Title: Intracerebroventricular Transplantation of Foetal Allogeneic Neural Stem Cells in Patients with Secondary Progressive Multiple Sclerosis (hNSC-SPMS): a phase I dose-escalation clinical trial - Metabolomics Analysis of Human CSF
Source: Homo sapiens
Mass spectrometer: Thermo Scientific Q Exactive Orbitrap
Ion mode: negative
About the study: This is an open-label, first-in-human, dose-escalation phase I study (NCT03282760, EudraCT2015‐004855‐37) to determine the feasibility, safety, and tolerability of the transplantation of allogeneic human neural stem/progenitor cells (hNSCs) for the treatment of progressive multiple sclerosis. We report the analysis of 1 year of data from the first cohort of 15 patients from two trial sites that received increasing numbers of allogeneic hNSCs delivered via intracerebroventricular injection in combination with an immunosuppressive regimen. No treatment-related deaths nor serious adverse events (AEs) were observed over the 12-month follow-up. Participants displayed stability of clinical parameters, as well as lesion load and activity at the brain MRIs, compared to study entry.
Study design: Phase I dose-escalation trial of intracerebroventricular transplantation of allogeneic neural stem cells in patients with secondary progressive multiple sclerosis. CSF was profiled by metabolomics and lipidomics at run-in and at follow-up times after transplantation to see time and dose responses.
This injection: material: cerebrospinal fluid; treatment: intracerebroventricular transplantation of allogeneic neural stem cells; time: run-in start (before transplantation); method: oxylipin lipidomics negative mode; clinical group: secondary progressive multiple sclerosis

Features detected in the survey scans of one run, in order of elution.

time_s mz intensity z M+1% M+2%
23 186.0667 3.0e4 - - -
23 162.0301 2.9e4 - - -
23 194.0565 2.8e4 - - -
23 244.0842 2.8e4 - - -
23 129.0295 2.7e4 - - -
23 143.0353 2.5e4 - - -
23 199.0721 2.4e4 - - -
23 218.0681 2.2e4 - - -
23 359.0845 2.0e4 - - -
23 118.0399 1.2e5 - - -
23 146.0350 9.2e4 - - -
23 216.0888 5.7e4 - - -
23 183.0669 3.4e4 - - -
23 220.0839 3.1e4 - - -
23 135.0666 3.0e4 - - -
23 158.0463 2.6e4 - - -
23 258.1000 2.4e4 - - -
23 159.0303 2.3e4 - - -
23 132.0193 2.2e4 - - -
23 235.0835 2.1e4 - - -
23 209.0675 2.1e4 - - -
23 135.0383 2.0e4 - - -
23 143.9380 1.9e4 - - -
24 149.0459 1.0e5 - - -
24 123.0188 6.7e4 - - -
24 205.0727 6.2e4 - - -
24 126.0298 6.0e4 - - -
24 176.0459 5.0e4 - - -
24 149.0347 4.8e4 - - -
24 200.0574 2.7e4 - - -
24 170.0564 2.6e4 - - -
24 241.0839 2.1e4 - - -
24 145.0511 1.7e5 - - -
24 171.0669 1.3e5 - - -
24 152.0456 1.1e5 - - -
24 164.0458 1.1e5 - - -
24 166.0614 1.1e5 - - -
24 161.0460 7.7e4 - - -
24 191.0569 6.7e4 - - -
24 150.0300 5.7e4 - - -
24 214.0732 5.0e4 - - -
24 156.0558 5.0e4 - - -
24 219.0885 4.6e4 - - -
24 230.1045 4.4e4 - - -
24 228.0889 4.3e4 - - -
24 158.0351 3.7e4 - - -
24 108.0555 3.1e4 - - -
24 169.0510 2.7e4 - - -
24 234.0996 2.6e4 - - -
24 212.0937 2.4e4 - - -
24 160.0617 2.4e4 - - -
24 201.0878 2.2e4 - - -
24 230.0681 2.1e4 - - -
24 137.0539 2.1e4 - - -
24 178.0727 2.0e4 - - -
24 122.0348 3.0e5 - - -
24 134.0349 2.9e5 - - -
24 163.0617 2.4e5 - - -
24 119.0337 1.9e5 - - -
24 107.0351 1.5e5 - - -
24 157.0512 1.3e5 - - -
24 178.0615 8.5e4 - - -
24 201.0777 7.8e4 - - -
24 193.0726 6.9e4 - - -
24 202.0730 6.9e4 - - -
24 179.0567 6.4e4 - - -
24 199.0621 3.7e4 - - -
24 188.0572 3.6e4 - - -
24 208.0725 2.9e4 - - -
24 167.0567 2.8e4 - - -
24 210.0781 2.7e4 - - -
24 243.0998 2.5e4 - - -
24 180.0408 2.3e4 - - -
24 185.0463 2.2e4 - - -
24 221.0678 2.0e4 - - -
25 187.0619 9.5e4 - - -
25 138.0298 6.0e4 - - -
25 172.0509 4.1e4 - - -
25 190.0729 4.1e4 - - -
25 137.0458 3.9e4 - - -
25 204.0887 3.7e4 - - -
25 116.0341 3.3e4 - - -
25 213.0883 2.7e4 - - -
25 240.0891 2.1e4 - - -
25 126.0186 2.1e4 - - -
25 172.0621 5.0e4 - - -
25 203.0570 3.9e4 - - -
25 153.0297 2.9e4 - - -
25 226.0733 2.4e4 - - -
25 196.0623 2.2e4 - - -
26 142.0401 4.9e4 - - -
26 231.0885 3.6e4 - - -
26 272.1157 2.3e4 - - -
26 267.0725 2.2e4 - - -
26 176.0570 2.1e4 - - -
26 225.8971 2.1e4 - - -
26 139.0615 2.1e4 - - -
26 205.9623 2.9e4 - - -
26 197.0826 2.3e4 - - -
26 174.8633 2.3e4 - - -
26 139.9070 2.2e4 - - -
26 177.0412 2.1e4 - - -
26 123.0664 2.1e4 - - -
26 237.0992 3.3e4 - - -
26 181.0612 3.1e4 - - -
26 181.0724 3.0e4 - - -
26 174.0772 2.9e4 - - -
26 129.0447 2.7e4 - - -
26 121.0589 2.5e4 - - -
26 133.0590 2.2e4 - - -
26 184.0722 2.1e4 - - -
26 136.9313 1.9e4 - - -
27 104.0421 4.0e4 - - -
27 218.1044 3.0e4 - - -
27 223.3761 2.3e4 - - -
27 239.4460 2.1e4 - - -
27 200.0825 2.0e4 - - -
27 169.0862 2.0e4 - - -
27 327.9744 2.7e4 - - -
27 176.9978 2.3e4 - - -
27 187.0719 2.0e4 - - -
27 215.1286 2.0e4 - - -
28 238.1197 2.2e4 - - -
28 213.1129 2.2e4 - - -
28 175.8609 2.5e4 - - -
28 140.0343 2.2e4 - - -
28 229.8742 2.1e4 - - -
29 146.9224 1.0e5 - - -
29 176.0922 3.3e4 - - -
29 274.1314 2.5e4 - - -
29 229.1443 2.1e4 - - -
29 223.1198 2.8e4 - - -
29 132.0656 2.6e4 - - -
29 256.1207 2.3e4 - - -
29 211.1085 2.3e4 - - -
29 246.1249 2.1e4 - - -
29 248.1154 2.0e4 - - -
29 243.1250 2.7e4 - - -
29 232.1201 2.5e4 - - -
29 141.0547 2.2e4 - - -
29 184.0974 2.2e4 - - -
29 205.0979 2.1e4 - - -
29 567.0885 2.0e4 - - -
30 227.0936 2.4e4 - - -
30 201.1129 2.4e4 - - -
31 261.1359 2.6e4 - - -
31 156.0769 2.1e4 - - -
31 160.0871 2.0e4 - - -
31 210.1245 3.0e4 - - -
31 140.0581 2.4e4 - - -
32 136.9390 1.3e5 - - -
32 277.9038 7.3e4 - - -
32 308.8863 4.7e4 - - -
32 300.9730 3.3e4 - - -
32 157.0974 3.2e4 - - -
32 300.0055 2.9e4 - - -
32 234.1247 2.9e4 - - -
32 276.9141 2.1e5 1 17 24
32 217.0202 1.3e5 - - -
32 208.9606 1.1e5 - - -
32 302.9298 9.8e4 - - -
32 286.9575 7.2e4 - - -
32 294.8802 7.1e4 - - -
32 139.9830 6.3e4 - - -
32 470.9045 5.7e4 - - -
32 434.8673 5.5e4 - - -
32 173.0118 5.2e4 - - -
32 305.9276 5.0e4 - - -
32 400.9380 4.1e4 - - -
32 331.0013 4.1e4 - - -
32 405.8642 4.1e4 - - -
32 168.9985 4.0e4 - - -
32 216.9951 3.9e4 - - -
32 421.8369 2.9e4 - - -
32 597.0113 2.9e4 - - -
32 189.0076 2.8e4 - - -
32 178.9483 2.4e4 - - -
33 129.0033 1.9e5 - - -
33 418.8897 1.7e5 1 37 56
33 290.9343 1.5e5 - - -
33 516.8975 8.8e4 - - -
33 316.9855 6.2e4 - - -
33 200.9887 6.0e4 - - -
33 279.9121 6.0e4 - - -
33 248.9191 5.7e4 - - -
33 229.0203 5.6e4 - - -
33 518.8951 5.2e4 - - -
33 247.9112 5.0e4 - - -
33 376.9103 5.0e4 - - -
33 122.9509 4.7e4 - - -
33 146.9696 4.7e4 - - -
33 260.9420 4.5e4 - - -
33 236.9325 4.4e4 - - -
33 185.0300 4.2e4 - - -
33 598.0075 4.2e4 - - -
33 344.8884 3.8e4 - - -
33 265.8775 3.8e4 - - -
33 416.9104 3.5e4 - - -
33 266.8855 3.5e4 - - -
33 381.0536 3.2e4 - - -
